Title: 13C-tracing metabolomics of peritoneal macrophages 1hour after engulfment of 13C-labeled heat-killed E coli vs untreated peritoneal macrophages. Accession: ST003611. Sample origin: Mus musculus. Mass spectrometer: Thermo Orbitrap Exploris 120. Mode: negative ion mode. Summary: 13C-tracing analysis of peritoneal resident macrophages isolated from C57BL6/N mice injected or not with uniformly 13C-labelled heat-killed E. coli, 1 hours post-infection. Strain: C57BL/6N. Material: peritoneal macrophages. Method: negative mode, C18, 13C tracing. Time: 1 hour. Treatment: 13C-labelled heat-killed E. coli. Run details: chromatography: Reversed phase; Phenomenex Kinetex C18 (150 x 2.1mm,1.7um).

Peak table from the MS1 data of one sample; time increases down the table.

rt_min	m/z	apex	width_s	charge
2.00	213.077	1.6e5	4	-
2.00	489.234	1.3e5	4	-
2.00	345.192	8.2e5	3	1
2.00	425.258	8.0e5	2	-
2.00	405.213	7.7e5	2	1
2.00	464.320	6.8e5	2	-
2.00	463.317	6.5e5	2	2
2.00	747.566	6.1e5	14	-
2.00	462.313	5.9e5	2	2
2.00	819.595	5.6e5	14	-
2.00	903.463	5.4e5	2	2
2.00	461.811	3.3e5	1	-
2.00	461.311	3.2e5	2	-
2.00	297.047	3.1e5	2	-
2.00	351.222	2.9e5	1	-
2.00	778.560	2.1e5	13	-
2.00	203.093	1.5e5	4	-
2.00	487.219	1.4e5	1	-
2.00	477.234	1.2e5	2	-
2.01	301.202	4.2e5	6	-
2.01	217.181	3.5e5	2	-
2.01	513.308	2.6e5	8	-
2.01	402.221	1.7e5	8	-
2.01	531.318	1.5e5	4	-
2.01	457.317	1.4e5	2	-
2.01	489.278	8.4e5	2	1
2.01	571.313	3.6e5	2	-
2.01	385.223	3.6e5	11	-
2.01	361.223	2.5e5	5	-
2.01	323.186	1.4e5	1	-
2.01	375.239	3.6e5	3	-
2.01	155.108	3.3e5	6	-
2.01	457.818	2.4e5	1	-
2.01	395.247	2.3e5	1	-
2.01	389.237	1.6e5	4	-
2.01	83.025	1.5e5	7	-
2.01	557.334	1.5e5	3	-
2.02	748.569	2.8e5	10	-
2.02	273.171	2.7e5	2	-
2.02	314.242	1.5e5	2	-
2.02	299.177	1.4e5	2	-
2.02	289.166	1.3e5	2	-
2.02	281.176	5.4e5	2	-
2.02	327.254	3.6e5	2	-
2.02	315.218	3.5e5	3	-
2.02	237.150	3.2e5	3	-
2.02	764.544	2.5e5	11	-
2.03	473.403	7.6e5	2	1
2.03	389.292	5.0e5	6	-
2.03	792.576	4.0e5	14	-
2.03	413.255	2.6e5	13	-
2.03	449.312	2.3e5	3	-
2.03	439.272	1.6e5	4	-
2.03	209.118	1.3e5	2	-
2.03	271.192	9.5e5	5	1
2.03	224.028	9.4e5	2	-
2.03	285.171	5.1e5	13	-
2.03	804.612	2.1e5	10	-
2.03	397.260	1.9e5	9	-
2.03	390.276	1.7e5	4	-
2.03	297.244	1.4e5	4	-
2.03	199.170	1.3e5	2	-
2.04	818.592	1.1e6	24	-
2.04	844.607	5.1e5	11	-
2.04	347.208	3.5e5	2	-
2.04	275.223	2.0e5	2	-
2.04	477.270	1.6e5	1	-
2.04	650.367	1.6e5	1	-
2.04	87.045	1.6e5	7	-
2.04	333.192	1.4e5	3	-
2.04	134.047	1.4e5	3	-
2.04	585.328	6.9e5	2	1
2.04	816.576	5.9e5	26	-
2.04	840.576	3.9e5	11	-
2.04	426.186	3.2e5	2	-
2.04	445.186	3.1e5	1	-
2.04	473.275	2.2e5	7	-
2.04	820.600	1.9e5	8	-
2.04	363.203	1.6e5	3	-
2.04	543.445	1.4e5	4	-
2.04	497.276	1.3e5	3	-
2.05	357.123	3.7e5	9	-
2.05	774.527	3.4e5	5	-
2.05	437.267	2.8e5	3	-
2.05	945.509	2.5e5	4	-
2.05	421.263	1.9e5	9	-
2.05	430.182	1.4e5	3	-
2.05	191.071	7.2e5	2	-
2.05	357.228	3.8e5	8	-
2.05	811.532	3.4e5	13	-
2.05	311.117	3.3e5	11	-
2.05	601.323	1.6e5	4	-
2.05	229.145	6.8e5	6	-
2.05	305.176	5.7e5	2	-
2.05	191.108	4.0e5	2	-
2.05	163.076	3.8e5	2	-
2.05	958.517	3.8e5	5	2
2.05	802.597	1.8e5	3	-
2.05	515.323	1.7e5	8	-
2.05	808.513	1.7e5	5	-
2.05	944.502	1.5e5	2	-
2.05	527.323	1.3e5	2	-
2.06	473.218	4.8e5	2	1
2.06	701.532	2.4e5	8	-
2.06	303.181	2.1e5	7	-
2.06	99.009	2.0e5	2	-
2.06	814.559	1.9e5	12	-
2.06	371.138	6.7e5	11	-
2.06	866.591	3.6e5	12	1
2.06	97.328	3.5e5	4	-
2.06	841.579	2.3e5	12	-
2.06	864.575	1.9e5	13	-
2.06	541.303	1.8e5	8	-
2.06	788.428	1.7e5	3	-
2.06	331.213	1.7e5	3	-
2.06	842.981	1.4e5	2	-
2.06	160.038	1.4e5	4	-
2.06	455.302	1.4e5	2	-
2.06	413.291	1.2e5	2	-
2.07	836.545	1.1e6	12	-
2.07	443.142	6.4e5	13	-
2.07	223.134	2.8e5	2	-
2.07	455.266	2.6e5	10	-
2.07	501.307	2.1e5	9	-
2.07	960.025	1.9e5	4	-
2.07	173.082	1.7e5	15	-
2.07	758.498	1.5e5	10	-
2.07	597.529	1.5e5	8	-
2.07	87.617	1.4e5	7	-
2.07	761.517	8.0e5	11	-
2.07	810.529	6.9e5	11	-
2.07	195.139	6.6e5	2	-
2.07	287.187	4.4e5	2	-
2.07	959.522	3.3e5	5	-
2.07	804.576	3.1e5	18	-
2.07	369.228	2.3e5	13	-
2.07	287.114	2.0e5	3	-
2.07	732.482	1.8e5	4	-
2.07	517.302	1.8e5	6	-
2.07	527.253	1.7e5	5	-
2.07	775.532	1.6e5	2	-
2.07	489.270	1.4e5	2	-
2.07	357.156	1.2e5	2	-
2.07	475.292	1.1e5	2	-
2.08	295.192	3.3e5	3	-
2.08	383.244	2.8e5	8	-
2.08	403.252	2.2e5	14	-
2.08	248.080	1.9e5	5	-
2.08	297.171	1.7e5	3	-
2.08	365.234	1.5e5	4	-
2.08	101.061	1.4e5	3	-
2.08	357.247	5.9e5	13	-
2.08	791.564	3.1e5	20	-
2.08	557.333	2.2e5	4	-
2.08	519.282	2.0e5	1	-
2.08	747.517	1.5e5	2	-
2.08	389.181	1.4e5	2	-
2.09	297.207	7.8e5	2	1
2.09	385.260	4.0e5	6	-
2.09	403.270	2.1e5	9	-
2.09	355.107	1.5e5	3	-
2.09	153.092	1.3e5	2	-
2.09	207.139	6.2e5	2	-
2.09	435.278	3.5e5	12	-
2.09	378.294	2.5e5	18	-
2.09	445.200	2.3e5	1	-
2.09	373.260	2.2e5	10	-
2.09	582.510	1.4e5	1	-
2.09	307.205	1.4e5	2	-
2.09	285.134	1.4e5	2	-
2.10	443.196	8.0e5	12	-
2.10	366.163	6.8e5	11	-
2.10	429.180	6.7e5	13	1
2.10	169.123	5.5e5	4	-
2.10	426.188	5.3e5	4	-
2.10	443.265	3.5e5	10	-
2.10	596.526	3.3e5	10	-
2.10	457.281	3.1e5	10	-
2.10	793.580	2.4e5	15	-
2.10	415.270	2.4e5	13	-
2.10	597.368	2.2e5	13	-
2.10	405.268	2.2e5	9	-
2.10	89.024	2.0e5	5	-
2.10	418.271	1.9e5	3	-
2.10	389.283	1.7e5	2	-
2.10	767.543	1.7e5	4	-
2.10	357.265	1.6e5	2	-
2.10	672.498	1.6e5	4	-
2.10	213.113	1.5e5	4	-
2.10	499.419	1.4e5	1	-
2.10	439.234	1.2e5	2	-
2.10	511.292	1.2e5	2	-
2.10	330.265	6.8e5	2	1
2.10	427.270	2.7e5	11	-
2.10	481.302	1.7e5	4	-
2.10	135.971	1.4e5	2	-
2.10	171.066	1.2e5	4	-
2.10	449.174	6.0e5	2	-
2.10	421.148	3.6e5	12	-
2.10	839.563	2.3e5	9	-
2.10	314.242	2.2e5	2	-
2.10	371.066	2.1e5	2	-
2.10	213.186	1.7e5	3	-
2.10	444.142	1.7e5	8	-
2.10	445.281	1.6e5	9	-
2.10	363.203	1.4e5	2	-
2.11	383.175	8.8e5	12	-
2.11	417.268	6.8e5	18	-
2.11	97.328	4.7e5	3	-
2.11	369.265	3.6e5	4	-
2.11	830.591	1.9e5	5	-
2.11	501.398	1.8e5	4	-
2.11	213.077	1.5e5	3	-
2.11	489.271	1.5e5	1	-
2.11	66.010	1.3e5	2	-
2.11	419.152	7.8e5	13	-
2.11	329.233	6.4e5	4	-
2.11	571.328	6.2e5	1	-
2.11	355.249	4.1e5	3	-
2.11	339.236	3.7e5	16	-
2.11	788.524	3.4e5	9	-
2.11	503.163	2.3e5	11	-
2.11	425.291	2.3e5	12	-
2.11	385.296	2.2e5	6	-
2.11	219.088	2.0e5	30	-
2.11	802.560	2.0e5	13	-
2.11	422.258	1.9e5	2	-
2.11	523.295	1.9e5	2	-
2.11	305.161	1.7e5	5	-
2.11	764.543	1.1e5	2	-
2.12	561.401	6.5e5	2	1
2.12	167.144	6.2e5	2	-
2.12	239.126	3.2e5	1	-
2.12	631.516	2.9e5	2	-
2.12	201.113	1.8e5	5	-
2.12	243.160	5.6e5	2	-
2.12	367.249	3.4e5	5	-
2.12	387.275	2.7e5	5	-
2.12	525.201	2.0e5	2	-
2.12	497.168	1.9e5	8	-
2.12	312.823	1.5e5	2	-
2.12	405.296	1.2e5	2	-
2.13	309.207	2.3e5	5	-
2.13	842.591	2.2e5	14	-
2.13	330.237	1.5e5	2	-
2.13	311.223	8.6e5	5	1
2.13	194.082	5.2e5	2	-
2.13	253.181	4.5e5	5	-
2.13	419.283	4.0e5	11	-
2.13	297.171	3.7e5	2	-
2.13	399.312	2.3e5	1	-
2.13	555.318	1.9e5	5	-
2.13	315.181	1.4e5	3	-
2.13	289.130	1.3e5	2	-
2.13	703.598	1.1e5	2	-
2.14	366.168	5.5e5	12	-
2.14	359.262	2.5e5	16	-
2.14	471.296	2.3e5	11	-
2.14	289.087	1.9e5	1	-
2.14	237.150	1.7e5	4	-
2.14	736.493	1.1e5	2	-
2.14	377.290	9.6e5	19	-
2.14	314.242	2.6e5	2	-
2.14	375.278	2.6e5	17	-
2.14	443.301	2.4e5	6	-
2.14	805.579	2.3e5	17	-
2.14	319.177	1.7e5	7	-
2.14	459.351	1.6e5	3	-
2.14	841.579	1.5e5	4	-
2.14	183.103	1.1e5	2	-
2.14	367.161	5.7e5	12	-
2.14	451.291	3.6e5	12	-
2.14	441.322	2.7e5	5	-
2.14	345.283	2.7e5	16	-
2.14	439.271	2.0e5	4	-
2.14	301.166	2.0e5	5	-
2.14	401.291	1.6e5	8	-
2.14	740.522	1.4e5	2	-
2.14	343.231	1.4e5	3	-
2.14	134.047	1.3e5	4	-
2.15	253.145	9.9e5	2	-
2.15	389.273	7.1e5	18	-
2.15	327.218	5.1e5	15	-
2.15	653.358	3.5e5	9	-
2.15	590.446	2.6e5	1	-
2.15	769.496	2.6e5	1	-
2.15	412.171	2.5e5	6	-
2.15	390.330	1.9e5	7	-
2.15	455.302	1.9e5	3	-
2.15	483.297	1.9e5	9	-
2.15	413.197	1.8e5	2	-
2.15	390.295	1.8e5	5	-
2.15	330.292	1.7e5	5	-
2.15	457.317	1.4e5	10	-
2.15	472.257	1.3e5	3	-
2.15	135.895	6.5e5	10	-
2.15	362.282	5.9e5	12	-
2.15	343.267	5.8e5	12	1
2.15	476.876	4.2e5	1	-
2.15	406.307	2.5e5	5	-
2.15	393.313	2.4e5	11	-
2.15	439.256	2.2e5	6	-
2.15	487.291	2.2e5	3	-
2.15	517.302	1.3e5	4	-
2.16	318.905	9.2e5	1	-
2.16	316.908	7.9e5	1	-
2.16	486.898	6.4e5	2	-
2.16	474.879	4.9e5	1	-
2.16	320.902	4.5e5	1	-
2.16	323.223	4.4e5	2	-
2.16	637.417	4.3e5	2	-
2.16	681.443	4.0e5	2	-
2.16	280.931	3.6e5	1	-
2.16	381.195	3.3e5	7	-
2.16	840.490	2.9e5	1	-
2.16	499.292	2.4e5	11	-
2.16	457.211	2.4e5	12	-
2.16	407.283	2.0e5	11	-
2.16	367.168	1.9e5	11	-
2.16	472.882	1.9e5	1	-
2.16	187.134	1.9e5	6	-
2.16	255.088	1.5e5	2	-
2.16	513.307	1.4e5	2	-
2.16	593.391	6.1e5	2	-
2.16	343.249	5.9e5	2	-
2.16	492.889	5.4e5	1	-
2.16	599.507	3.5e5	2	-
2.16	569.333	2.7e5	2	-
2.16	359.244	2.4e5	17	-
2.16	353.206	2.1e5	15	-
2.16	483.333	1.6e5	2	-
2.17	91.022	8.6e5	1	-
2.17	378.250	6.5e5	1	-
2.17	351.231	5.9e5	2	-
2.17	524.278	2.9e5	2	-
2.17	353.228	2.1e5	1	-
2.17	501.307	1.3e5	2	-
2.17	367.223	8.4e5	12	-
2.17	83.050	8.3e5	2	-
2.17	127.040	6.8e5	2	-
2.17	346.260	4.5e5	1	-
2.17	549.365	4.2e5	2	1
2.17	161.914	4.2e5	12	-
2.17	429.286	2.7e5	11	-
2.17	303.182	2.6e5	5	-
2.17	439.306	1.6e5	3	-
2.18	297.047	8.9e5	2	-
2.18	194.176	4.9e5	1	-
2.18	387.294	3.9e5	11	-
2.18	339.179	2.9e5	2	-
2.18	65.275	2.4e5	1	-
2.18	560.435	2.2e5	1	-
2.18	337.239	2.2e5	5	-
2.18	353.164	2.0e5	1	-
2.18	389.255	1.9e5	3	-
2.18	641.358	1.8e5	1	-
2.18	594.394	1.8e5	3	-
2.18	497.168	1.4e5	2	-
2.18	316.075	1.3e5	1	-
2.18	415.234	1.3e5	3	-
2.18	183.139	6.9e5	2	-
2.18	505.338	3.2e5	2	-
2.18	417.286	2.8e5	3	-
2.18	461.312	2.7e5	2	-
2.19	871.523	6.9e5	1	1
2.19	307.200	4.0e5	10	-
2.19	145.051	2.9e5	5	-
2.19	612.404	2.9e5	10	-
2.19	261.985	1.9e5	5	-
2.19	717.527	1.7e5	2	-
2.19	405.304	9.8e5	15	-
2.19	611.037	6.2e5	1	-
2.19	421.299	5.0e5	10	-
2.19	429.214	4.6e5	10	-
2.19	227.202	4.6e5	13	-
2.19	132.900	3.4e5	11	-
2.19	281.249	3.3e5	7	-
2.19	427.306	2.9e5	7	-
2.19	536.406	2.7e5	12	-
2.19	485.312	2.5e5	5	-
2.19	413.166	1.8e5	9	-
2.19	390.276	1.8e5	2	-
2.19	281.212	1.7e5	2	-
2.19	413.327	1.7e5	5	-
2.19	255.124	1.5e5	6	-
2.19	91.305	1.4e5	6	-
2.19	391.290	4.4e5	9	-
2.19	241.217	3.8e5	11	-
2.19	353.270	3.1e5	2	-
2.19	413.291	2.4e5	13	-
2.19	469.317	2.1e5	2	-
2.19	361.187	1.4e5	2	-
2.19	420.153	1.3e5	3	-
2.20	500.278	7.3e5	2	1
2.20	427.182	5.1e5	11	-
2.20	439.256	2.2e5	8	-
2.20	403.197	1.9e5	4	-
2.20	227.129	1.8e5	4	-
2.20	331.140	1.8e5	2	-
2.20	213.186	1.6e5	5	-
